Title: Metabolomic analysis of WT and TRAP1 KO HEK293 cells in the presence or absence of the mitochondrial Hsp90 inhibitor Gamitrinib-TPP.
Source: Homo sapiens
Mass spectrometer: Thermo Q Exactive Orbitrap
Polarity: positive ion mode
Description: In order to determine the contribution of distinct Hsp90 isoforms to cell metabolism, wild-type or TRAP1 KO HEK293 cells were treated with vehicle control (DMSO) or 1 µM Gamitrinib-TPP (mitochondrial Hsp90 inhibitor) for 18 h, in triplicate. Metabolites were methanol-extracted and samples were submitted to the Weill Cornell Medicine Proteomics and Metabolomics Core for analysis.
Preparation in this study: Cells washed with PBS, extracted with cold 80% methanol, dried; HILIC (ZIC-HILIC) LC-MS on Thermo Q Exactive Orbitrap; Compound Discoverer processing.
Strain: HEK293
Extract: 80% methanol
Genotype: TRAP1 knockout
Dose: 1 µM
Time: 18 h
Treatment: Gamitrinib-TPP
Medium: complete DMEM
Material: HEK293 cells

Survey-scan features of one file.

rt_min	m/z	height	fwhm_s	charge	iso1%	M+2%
11.92	383.056	2.3e4	10	-	-	-
11.92	168.077	2.0e4	33	-	-	-
11.92	297.967	1.9e4	11	-	-	-
11.92	339.092	1.8e4	11	-	-	-
11.92	212.149	1.3e4	13	-	-	-
11.95	333.028	9.7e4	10	-	-	-
11.95	329.008	7.3e4	24	-	-	-
11.95	355.010	4.9e4	8	-	-	-
11.95	74.024	4.6e4	14	-	-	-
11.95	406.985	4.1e4	22	-	-	-
11.95	156.027	4.0e4	9	-	-	-
11.95	385.003	2.4e4	18	-	-	-
11.95	108.068	2.4e4	138	-	-	-
11.95	790.103	2.3e4	11	-	-	-
11.95	219.035	2.3e4	14	-	-	-
11.95	118.123	1.8e4	22	-	-	-
11.95	164.128	1.8e4	37	-	-	-
11.95	96.064	1.6e4	37	-	-	-
11.95	349.002	1.6e4	6	-	-	-
11.95	135.042	1.6e4	8	-	-	-
11.95	325.049	1.4e4	9	-	-	-
11.95	610.184	1.3e4	19	-	-	-
11.97	199.991	8.9e4	14	-	-	-
11.97	212.022	3.1e4	13	-	-	-
11.97	311.983	2.9e4	16	-	-	-
11.97	328.012	2.6e4	21	-	-	-
11.97	395.119	2.2e4	11	-	-	-
11.97	156.070	1.7e4	22	-	-	-
11.97	344.982	1.3e4	10	-	-	-
11.99	255.059	1.9e5	13	1	9	-
11.99	199.044	1.7e5	13	-	-	-
11.99	233.077	1.0e5	13	-	-	-
11.99	271.032	3.6e4	11	-	-	-
11.99	235.967	2.5e4	10	-	-	-
11.99	234.941	1.9e4	14	-	-	-
11.99	215.018	1.8e4	10	-	-	-
11.99	405.989	1.4e4	10	-	-	-
12.01	100.039	3.5e4	281	-	-	-
12.01	177.062	3.1e4	14	-	-	-
12.01	331.147	2.5e4	19	-	-	-
12.01	271.090	2.3e4	12	-	-	-
12.01	215.964	2.1e4	8	-	-	-
12.01	403.014	2.0e4	13	-	-	-
12.01	218.125	1.9e4	15	-	-	-
12.01	484.028	1.9e4	9	-	-	-
12.01	336.077	1.7e4	6	-	-	-
12.01	413.083	1.6e4	8	-	-	-
12.01	153.066	1.5e4	23	-	-	-
12.01	212.062	1.4e4	5	-	-	-
12.01	174.149	1.3e4	23	-	-	-
12.03	228.027	2.1e5	13	1	11	9
12.03	190.071	2.0e5	13	1	8	-
12.03	275.052	1.1e5	13	-	-	-
12.03	219.097	8.8e4	15	-	-	-
12.03	249.108	7.7e4	13	-	-	-
12.03	156.964	5.4e4	19	-	-	-
12.03	120.056	3.1e4	249	-	-	-
12.03	241.079	2.5e4	13	-	-	-
12.03	111.067	1.8e4	241	-	-	-
12.03	197.990	1.8e4	11	-	-	-
12.03	122.060	1.4e4	8	-	-	-
12.05	169.058	1.6e5	30	-	-	-
12.05	492.126	1.5e5	14	-	-	-
12.05	285.069	1.3e5	13	-	-	-
12.05	234.035	1.2e5	14	-	-	-
12.05	263.087	6.7e4	14	-	-	-
12.05	393.297	6.4e4	34	1	24	-
12.05	348.069	3.6e4	18	-	-	-
12.05	319.016	3.3e4	13	-	-	-
12.05	297.034	3.2e4	13	-	-	-
12.05	147.113	3.2e4	42	-	-	-
12.05	219.027	3.0e4	14	-	-	-
12.05	320.065	2.6e4	15	-	-	-
12.05	209.069	2.5e4	24	-	-	-
12.05	301.043	2.0e4	10	-	-	-
12.05	257.949	1.8e4	13	-	-	-
12.05	178.946	1.7e4	15	-	-	-
12.05	133.097	1.6e4	17	-	-	-
12.05	250.178	1.3e4	19	-	-	-
12.07	164.055	5.6e4	14	-	-	-
12.07	346.027	4.2e4	13	-	-	-
12.07	383.116	3.6e4	14	-	-	-
12.07	514.108	3.2e4	14	-	-	-
12.07	178.059	2.9e4	22	-	-	-
12.07	166.051	2.7e4	33	-	-	-
12.07	250.009	1.6e4	12	-	-	-
12.07	121.974	1.5e4	9	-	-	-
12.07	122.081	1.3e4	26	-	-	-
12.07	408.974	1.3e4	13	-	-	-
12.09	271.103	1.5e5	15	1	14	-
12.09	193.095	6.6e4	19	-	-	-
12.09	263.061	3.7e4	15	-	-	-
12.09	281.030	2.8e4	15	-	-	-
12.09	228.037	2.3e4	26	-	-	-
12.09	129.139	2.2e4	38	-	-	-
12.09	266.173	2.1e4	21	-	-	-
12.09	147.169	2.1e4	21	-	-	-
12.09	256.017	1.8e4	8	-	-	-
12.09	274.092	1.7e4	13	-	-	-
12.09	290.269	1.5e4	22	-	-	-
12.09	115.075	1.3e4	14	-	-	-
12.12	193.002	2.4e4	36	-	-	-
12.12	96.922	1.8e4	12	-	-	-
12.14	324.045	1.0e5	15	-	-	-
12.14	175.119	6.0e4	48	-	-	-
12.14	80.948	5.9e4	17	-	-	-
12.14	354.077	5.2e4	13	-	-	-
12.14	82.945	2.2e4	17	-	-	-
12.14	107.967	1.7e4	12	-	-	-
12.14	89.107	1.6e4	37	-	-	-
12.16	142.948	6.4e4	28	-	-	-
12.16	164.930	3.9e4	19	-	-	-
12.16	220.925	3.0e4	24	-	-	-
12.16	424.996	2.2e4	12	-	-	-
12.16	290.085	1.6e4	8	-	-	-
12.16	210.957	1.3e4	7	-	-	-
12.16	380.868	1.3e4	5	-	-	-
12.18	104.992	8.0e4	31	-	-	-
12.18	260.053	4.0e4	12	-	-	-
12.18	146.019	3.3e4	32	-	-	-
12.18	168.946	3.1e4	16	-	-	-
12.18	186.995	2.9e4	17	-	-	-
12.18	302.063	2.9e4	19	-	-	-
12.18	452.881	2.2e4	18	-	-	-
12.20	144.928	6.8e4	17	-	-	-
12.20	222.005	3.4e4	23	-	-	-
12.20	400.887	3.2e4	12	-	-	-
12.20	112.087	2.7e4	37	-	-	-
12.20	183.975	2.5e4	17	-	-	-
12.20	321.914	2.1e4	14	-	-	-
12.20	262.982	1.8e4	8	-	-	-
12.20	78.956	1.6e4	17	-	-	-
12.20	351.937	1.5e4	12	-	-	-
12.20	247.004	1.3e4	8	-	-	-
12.22	322.910	7.9e4	14	1	19	-
12.22	216.985	6.3e4	12	-	-	-
12.22	298.101	4.6e4	13	-	-	-
12.22	284.086	2.4e4	13	-	-	-
12.22	278.903	2.4e4	12	-	-	-
12.22	238.967	1.7e4	5	-	-	-
12.22	106.972	1.6e4	18	-	-	-
12.22	299.121	1.6e4	10	-	-	-
12.22	304.899	1.3e4	12	-	-	-
12.22	129.054	1.3e4	23	-	-	-
12.25	232.140	1.3e5	19	1	8	-
12.25	290.146	4.9e4	13	-	-	-
12.25	257.975	3.2e4	9	-	-	-
12.25	277.978	2.8e4	8	-	-	-
12.25	268.103	2.5e4	43	-	-	-
12.25	299.960	2.5e4	7	-	-	-
12.25	281.994	2.1e4	7	-	-	-
12.25	272.980	1.9e4	8	-	-	-
12.25	294.962	1.6e4	8	-	-	-
12.25	232.959	1.5e4	7	-	-	-
12.25	206.028	1.4e4	18	-	-	-
12.27	173.021	1.4e5	15	-	-	-
12.27	242.001	1.4e5	9	-	-	-
12.27	277.139	7.0e4	14	-	-	-
12.27	202.071	4.4e4	14	-	-	-
12.27	195.003	4.1e4	12	-	-	-
12.27	392.033	2.5e4	8	-	-	-
12.27	277.046	2.5e4	9	-	-	-
12.27	381.103	2.1e4	8	-	-	-
12.27	86.024	1.7e4	31	-	-	-
12.27	261.051	1.6e4	8	-	-	-
12.27	240.027	1.6e4	9	-	-	-
12.27	187.058	1.5e4	18	-	-	-
12.27	403.085	1.5e4	6	-	-	-
12.27	294.091	1.4e4	14	-	-	-
12.29	235.993	1.4e5	9	-	-	-
12.29	417.049	9.8e4	8	-	-	-
12.29	304.161	7.6e4	15	-	-	-
12.29	224.053	4.8e4	13	-	-	-
12.29	289.079	4.5e4	13	-	-	-
12.29	231.041	3.9e4	12	-	-	-
12.29	302.080	3.7e4	11	-	-	-
12.29	204.134	3.1e4	19	-	-	-
12.29	227.064	3.1e4	5	-	-	-
12.29	111.092	2.8e4	437	-	-	-
12.29	439.031	2.6e4	8	-	-	-
12.29	156.066	1.8e4	29	-	-	-
12.29	433.024	1.8e4	5	-	-	-
12.29	103.131	1.5e4	24	-	-	-
12.29	174.160	1.4e4	13	-	-	-
12.29	275.978	1.3e4	26	-	-	-
12.29	298.977	1.3e4	7	-	-	-
12.31	267.038	1.4e5	9	-	-	-
12.31	395.067	6.0e4	9	-	-	-
12.31	289.020	3.0e4	8	-	-	-
12.31	267.097	2.4e4	13	-	-	-
12.31	442.087	2.1e4	6	-	-	-
12.33	209.059	1.9e5	13	-	-	-
12.33	214.011	1.1e5	10	-	-	-
12.33	255.064	8.1e4	15	-	-	-
12.33	453.037	6.3e4	6	-	-	-
12.33	239.069	6.3e4	16	-	-	-
12.33	191.066	4.6e4	21	-	-	-
12.33	152.022	3.1e4	16	-	-	-
12.35	312.002	1.4e5	10	-	-	-
12.35	409.073	1.4e5	10	-	-	-
12.35	431.055	1.4e5	8	1	13	-
12.35	261.120	6.7e4	36	-	-	-
12.35	187.071	6.6e4	11	-	-	-
12.35	219.134	6.6e4	13	-	-	-
12.35	253.970	4.5e4	21	-	-	-
12.35	373.085	3.7e4	9	-	-	-
12.35	262.140	3.3e4	20	-	-	-
12.35	239.064	3.1e4	9	-	-	-
12.35	247.140	2.5e4	19	-	-	-
12.35	406.039	2.5e4	8	-	-	-
12.35	293.990	2.4e4	15	-	-	-
12.35	541.109	2.3e4	8	-	-	-
12.35	417.091	1.7e4	5	-	-	-
12.35	213.113	1.6e4	23	-	-	-
12.35	213.160	1.3e4	24	-	-	-
12.37	136.048	1.4e5	20	-	-	-
12.37	505.027	9.8e4	16	-	-	-
12.37	478.074	5.0e4	9	-	-	-
12.37	227.125	3.7e4	10	-	-	-
12.37	449.032	2.9e4	14	-	-	-
12.37	489.025	2.7e4	16	-	-	-
12.37	127.061	2.2e4	194	-	-	-
12.37	161.092	2.0e4	47	-	-	-
12.37	224.128	1.9e4	39	-	-	-
12.37	154.123	1.6e4	37	-	-	-
12.37	185.128	1.4e4	22	-	-	-
12.39	220.082	1.3e5	17	-	-	-
12.39	456.092	1.3e5	15	-	-	-
12.39	492.126	1.3e5	14	1	16	-
12.39	276.155	4.8e4	19	-	-	-
12.39	172.116	4.5e4	84	-	-	-
12.39	223.084	4.0e4	15	-	-	-
12.39	158.045	3.9e4	15	-	-	-
12.39	667.128	3.1e4	10	-	-	-
12.39	180.087	2.7e4	44	-	-	-
12.39	160.097	2.5e4	431	-	-	-
12.41	176.055	1.6e5	16	-	-	-
12.41	467.043	1.3e5	16	-	-	-
12.41	508.171	8.8e4	12	1	28	-
12.41	142.026	7.2e4	33	-	-	-
12.41	461.035	5.3e4	14	-	-	-
12.41	716.063	4.8e4	12	-	-	-
12.41	889.114	3.7e4	10	-	-	-
12.41	250.092	2.5e4	11	-	-	-
12.41	177.075	2.5e4	7	-	-	-
12.41	689.110	2.3e4	11	-	-	-
12.41	280.103	2.3e4	23	-	-	-
12.41	212.084	2.3e4	10	-	-	-
12.41	240.011	2.2e4	24	-	-	-
12.41	76.076	1.9e4	36	-	-	-
12.41	173.165	1.7e4	428	-	-	-
12.41	149.117	1.5e4	10	-	-	-
12.44	249.999	1.8e5	19	-	-	-
12.44	645.146	1.3e5	10	1	20	-
12.44	257.042	1.1e5	15	-	-	-
12.44	678.078	9.4e4	11	-	-	-
12.44	519.127	8.2e4	14	-	-	-
12.44	227.060	5.7e4	23	-	-	-
12.44	275.051	5.7e4	15	-	-	-
12.44	676.070	4.8e4	14	-	-	-
12.44	170.058	4.5e4	16	-	-	-
12.44	231.988	3.8e4	15	-	-	-
12.44	159.113	3.6e4	434	-	-	-
12.44	650.621	3.4e4	6	-	-	-
12.44	856.180	3.3e4	7	-	-	-
12.44	661.611	3.1e4	6	-	-	-
12.44	869.095	3.0e4	9	-	-	-
12.44	79.990	2.8e4	19	-	-	-
12.44	550.579	2.6e4	7	-	-	-
12.44	320.021	2.6e4	17	-	-	-
12.44	87.055	2.6e4	15	-	-	-
12.44	154.061	2.4e4	18	-	-	-
12.44	698.052	2.4e4	12	-	-	-
12.44	672.069	2.2e4	7	-	-	-
12.44	667.087	2.1e4	7	-	-	-
12.44	720.077	2.1e4	10	-	-	-
12.44	125.060	1.8e4	21	-	-	-
12.44	231.143	1.6e4	35	-	-	-
12.44	200.128	1.5e4	11	-	-	-
12.44	251.185	1.4e4	20	-	-	-
12.46	195.017	1.9e5	12	-	-	-
12.46	867.132	1.7e5	10	-	-	-
12.46	325.102	1.5e5	11	-	-	-
12.46	465.111	1.3e5	11	1	20	-
12.46	483.045	1.2e5	15	-	-	-
12.46	343.112	8.5e4	9	-	-	-
12.46	224.073	7.0e4	14	-	-	-
12.46	178.053	5.7e4	17	-	-	-
12.46	325.043	4.3e4	15	-	-	-
12.46	175.053	3.8e4	16	-	-	-
12.46	645.105	3.4e4	5	-	-	-
12.46	610.184	2.6e4	10	-	-	-
12.46	519.179	2.5e4	7	-	-	-
12.46	117.102	2.3e4	150	-	-	-
12.46	235.022	2.3e4	17	-	-	-
12.46	180.102	2.2e4	430	-	-	-
12.46	193.143	2.0e4	108	-	-	-
12.46	70.456	2.0e4	6	-	-	-
12.46	185.070	1.9e4	10	-	-	-
12.46	761.614	1.9e4	5	-	-	-
12.46	274.274	1.9e4	139	-	-	-
12.46	225.135	1.9e4	38	-	-	-
12.46	354.284	1.8e4	17	-	-	-
12.48	845.150	1.6e5	10	1	29	-
12.48	395.109	1.3e5	11	-	-	-
12.48	194.032	1.2e5	12	-	-	-
12.48	122.995	5.5e4	12	-	-	-
12.48	123.979	4.4e4	14	-	-	-
12.48	133.074	4.1e4	11	-	-	-
12.48	169.080	3.2e4	431	-	-	-
12.48	165.006	3.2e4	11	-	-	-
12.48	315.079	3.1e4	11	-	-	-
12.48	167.045	3.1e4	10	-	-	-
12.48	116.118	3.0e4	427	-	-	-
12.48	322.106	2.7e4	15	-	-	-
12.48	127.050	2.4e4	438	-	-	-
12.48	343.164	2.4e4	10	-	-	-
12.48	248.170	2.1e4	25	-	-	-
12.48	353.062	2.0e4	12	-	-	-
12.48	203.184	2.0e4	389	-	-	-
12.48	100.051	2.0e4	430	-	-	-
12.48	166.051	1.9e4	15	-	-	-
12.48	202.144	1.9e4	112	-	-	-
12.48	115.050	1.6e4	48	-	-	-
12.48	222.112	1.5e4	75	-	-	-
12.50	194.085	8.9e4	12	-	-	-
12.50	340.028	8.8e4	16	-	-	-
12.50	258.110	7.8e4	20	-	-	-
12.50	249.054	4.2e4	15	-	-	-
12.50	239.031	4.1e4	14	-	-	-
12.50	140.002	3.4e4	61	-	-	-
12.50	263.050	2.9e4	10	-	-	-
12.50	324.129	2.5e4	7	-	-	-
12.50	367.998	2.4e4	11	-	-	-
12.50	173.092	2.1e4	11	-	-	-
12.50	179.048	2.0e4	42	-	-	-
12.50	204.123	2.0e4	73	-	-	-
12.50	452.133	1.9e4	7	-	-	-
12.50	231.124	1.7e4	57	-	-	-
12.52	241.049	6.8e4	57	-	-	-
12.52	186.034	4.8e4	43	-	-	-
12.52	160.043	2.8e4	28	-	-	-
12.52	252.144	2.7e4	66	-	-	-
12.52	244.093	2.1e4	9	-	-	-
12.52	104.107	2.0e4	146	-	-	-
12.52	700.058	1.9e4	11	-	-	-
12.52	400.244	1.8e4	46	-	-	-
12.54	262.103	1.9e5	16	1	11	-
12.54	295.150	1.8e5	17	1	12	-
12.54	639.072	1.2e5	11	-	-	-
12.54	235.092	8.9e4	14	-	-	-
12.54	291.155	4.9e4	12	-	-	-
12.54	850.108	3.9e4	10	-	-	-
12.54	447.172	3.4e4	11	-	-	-
12.54	466.214	2.3e4	6	-	-	-
12.54	182.081	2.2e4	91	-	-	-
12.54	416.118	2.0e4	7	-	-	-
12.54	216.161	1.8e4	417	-	-	-
12.54	185.092	1.6e4	22	-	-	-
12.54	252.108	1.5e4	16	-	-	-
12.54	423.040	1.3e4	10	-	-	-
12.56	819.124	1.7e5	10	1	29	-
12.56	615.154	1.1e5	14	1	29	-
12.56	256.007	9.5e4	20	-	-	-
12.56	394.193	5.0e4	14	-	-	-
12.56	324.059	4.5e4	16	-	-	-
12.56	661.054	4.3e4	12	-	-	-
12.56	277.989	2.6e4	17	-	-	-
12.56	872.089	2.4e4	14	-	-	-
12.56	123.100	2.2e4	428	-	-	-
12.56	202.107	1.8e4	152	-	-	-
12.56	308.072	1.4e4	18	-	-	-
12.58	863.088	5.4e4	8	-	-	-
12.58	830.155	2.9e4	10	-	-	-
12.58	616.045	2.6e4	10	-	-	-
12.58	125.082	1.8e4	425	-	-	-
12.58	611.097	1.7e4	6	-	-	-
12.58	112.087	1.3e4	10	-	-	-
12.60	422.036	1.2e5	14	-	-	-
12.60	841.106	1.0e5	10	1	29	-
12.60	405.009	6.5e4	14	-	-	-
12.60	128.953	6.5e4	6	-	-	-
12.60	472.000	3.0e4	6	-	-	-
12.60	674.034	2.5e4	5	-	-	-
12.60	214.969	2.3e4	8	-	-	-
12.60	610.184	1.6e4	259	-	-	-
12.60	87.055	1.6e4	385	-	-	-
12.60	426.991	1.5e4	5	-	-	-
12.60	164.070	1.4e4	23	-	-	-
12.60	208.075	1.4e4	5	-	-	-
12.60	233.113	1.4e4	8	-	-	-
12.60	147.055	1.3e4	9	-	-	-
12.62	450.018	1.4e5	14	1	14	-
12.62	652.052	1.2e5	8	1	22	-
12.62	164.930	7.0e4	6	-	-	-
12.62	296.097	6.0e4	21	-	-	-
12.62	367.117	5.5e4	10	-	-	-
12.62	335.073	5.3e4	14	-	-	-
12.62	407.109	5.1e4	9	-	-	-
12.62	174.087	1.8e4	67	-	-	-
